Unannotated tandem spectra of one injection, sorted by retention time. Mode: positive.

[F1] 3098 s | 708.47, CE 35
{317.37[0.041], 595.51[1.000], 596.54[0.318], 597.57[0.049]}

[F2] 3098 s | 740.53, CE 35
{306.43[0.997], 317.35[0.035], 337.46[0.409], 595.48[1.000], 596.56[0.424], 597.55[0.142], 598.76[0.045], 599.53[0.293], 600.54[0.081], 629.23[0.039], 707.40[0.042], 722.13[0.084]}

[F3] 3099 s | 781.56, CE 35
{281.24[0.295], 351.42[0.202], 399.55[0.144], 417.34[0.396], 483.74[0.212], 500.57[1.000], 502.35[0.945], 503.59[0.249], 518.29[0.151], 520.54[0.165], 521.53[0.205], 543.28[0.104], 574.48[0.105], 583.81[0.118], 595.48[0.402], 614.62[0.266], 639.59[0.097], 683.11[0.166], 695.41[0.119], 705.39[0.214], 707.55[0.440], 745.72[0.180]}

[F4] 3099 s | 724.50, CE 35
{595.45[1.000], 706.82[0.038], 707.49[0.211]}

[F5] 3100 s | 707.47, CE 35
{317.37[0.047], 595.55[1.000], 596.53[0.182]}

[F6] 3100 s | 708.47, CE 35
{595.52[1.000], 596.53[0.347], 597.61[0.052]}

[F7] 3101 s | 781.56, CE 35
{297.25[0.109], 308.27[0.117], 376.23[0.146], 455.28[0.163], 500.47[0.558], 502.49[1.000], 503.59[0.184], 520.48[0.326], 547.99[0.266], 553.73[0.253], 556.45[0.148], 595.53[0.365], 596.60[0.186], 598.64[0.140], 697.74[0.161], 707.01[0.140], 727.57[0.118], 746.57[0.141], 760.14[0.187], 761.63[0.122], 762.66[0.148], 763.84[0.261]}

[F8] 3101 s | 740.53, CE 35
{306.46[1.000], 317.25[0.035], 337.47[0.426], 373.38[0.037], 595.51[0.917], 596.50[0.446], 597.49[0.172], 598.84[0.085], 599.50[0.262], 600.58[0.080], 628.55[0.036], 707.31[0.032], 721.34[0.032], 722.30[0.067]}

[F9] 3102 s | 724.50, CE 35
{595.46[1.000], 707.41[0.179]}

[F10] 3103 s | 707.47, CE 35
{317.45[0.035], 595.50[1.000], 596.62[0.180]}

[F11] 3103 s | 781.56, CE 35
{265.78[0.371], 335.47[0.420], 393.48[0.360], 407.36[0.288], 455.45[0.744], 500.56[0.844], 502.57[0.812], 520.39[0.858], 521.35[0.983], 553.78[0.587], 595.46[0.887], 599.59[0.574], 629.87[0.294], 635.24[0.311], 653.03[0.647], 657.63[0.345], 667.74[0.366], 669.44[0.351], 683.77[0.664], 708.54[0.512], 761.35[1.000], 762.72[0.326]}

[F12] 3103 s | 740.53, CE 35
{306.35[1.000], 337.47[0.342], 595.46[0.876], 596.51[0.406], 597.51[0.203], 598.43[0.081], 599.48[0.241], 600.50[0.070], 627.48[0.042], 707.82[0.037], 721.61[0.059], 722.25[0.047]}

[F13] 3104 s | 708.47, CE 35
{317.33[0.033], 595.51[1.000], 596.57[0.342], 597.57[0.055]}

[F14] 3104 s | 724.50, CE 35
{595.45[1.000], 706.91[0.049], 707.55[0.180]}

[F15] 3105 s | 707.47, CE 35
{317.44[0.033], 595.52[1.000], 596.52[0.206]}

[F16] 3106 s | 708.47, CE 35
{317.25[0.040], 595.52[1.000], 596.52[0.361], 597.54[0.061]}

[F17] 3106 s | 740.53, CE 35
{306.40[1.000], 317.36[0.034], 337.35[0.380], 595.49[0.747], 596.49[0.286], 597.58[0.129], 599.38[0.253], 600.60[0.117], 721.65[0.046], 722.52[0.061]}

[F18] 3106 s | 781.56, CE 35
{317.20[0.296], 375.64[0.487], 435.54[0.409], 467.82[0.344], 474.76[0.617], 500.62[0.685], 501.81[0.703], 502.55[0.684], 503.31[0.396], 519.48[0.710], 549.39[0.290], 595.58[1.000], 597.25[0.355], 631.51[0.281], 632.22[0.390], 667.48[0.327], 669.44[0.292], 675.48[0.554], 702.16[0.517], 707.20[0.310], 709.00[0.325], 763.25[0.354]}

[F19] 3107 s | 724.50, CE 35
{595.47[1.000], 707.32[0.204]}

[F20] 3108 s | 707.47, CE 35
{595.52[1.000], 596.55[0.171]}

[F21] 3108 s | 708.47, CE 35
{595.48[1.000], 596.52[0.315], 597.53[0.063]}

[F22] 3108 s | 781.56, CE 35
{337.19[0.136], 347.10[0.173], 375.91[0.515], 377.88[0.315], 474.74[0.113], 500.45[1.000], 502.25[0.938], 516.53[0.155], 518.35[0.252], 523.29[0.231], 595.57[0.703], 597.61[0.237], 598.56[0.272], 599.40[0.388], 668.45[0.120], 696.39[0.408], 697.48[0.138], 707.49[0.209], 708.18[0.367], 719.42[0.115], 745.81[0.214], 762.70[0.158]}

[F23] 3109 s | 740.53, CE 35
{306.36[1.000], 337.43[0.366], 595.46[0.636], 596.49[0.279], 597.47[0.137], 598.50[0.046], 599.52[0.203], 600.60[0.033], 627.65[0.041], 721.60[0.049], 722.45[0.084]}

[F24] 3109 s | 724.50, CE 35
{595.51[1.000], 707.29[0.229]}

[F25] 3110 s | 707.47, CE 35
{595.50[1.000], 596.55[0.198]}

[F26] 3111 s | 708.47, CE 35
{595.49[1.000], 596.53[0.358], 597.64[0.053]}

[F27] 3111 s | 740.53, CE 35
{306.36[1.000], 317.40[0.039], 337.41[0.387], 595.46[0.648], 596.44[0.352], 597.46[0.141], 598.65[0.088], 599.54[0.172], 600.61[0.048], 707.14[0.033], 721.47[0.055], 722.12[0.099], 723.35[0.034]}

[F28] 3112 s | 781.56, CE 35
{429.34[0.116], 500.52[0.562], 501.42[0.114], 502.55[0.527], 518.08[0.170], 520.20[1.000], 537.23[0.120], 572.29[0.253], 595.75[0.449], 596.71[0.151], 598.52[0.145], 599.59[0.478], 607.60[0.216], 667.40[0.122], 669.91[0.266], 680.58[0.128], 684.35[0.123], 711.16[0.154], 731.34[0.236], 745.68[0.113], 751.48[0.142], 762.70[0.148]}

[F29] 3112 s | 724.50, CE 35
{595.50[1.000], 706.95[0.081], 707.58[0.178]}

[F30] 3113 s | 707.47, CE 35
{317.28[0.034], 595.48[1.000], 596.60[0.194]}

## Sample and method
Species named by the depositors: Glycine max
Acquired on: LTQ-FT (Thermo Fisher Scientific)
Run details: organism: Glycine max; tissue: green seed; cultivar: Tanbakuro
Data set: Comparison of seed metabolites among soybean varieties
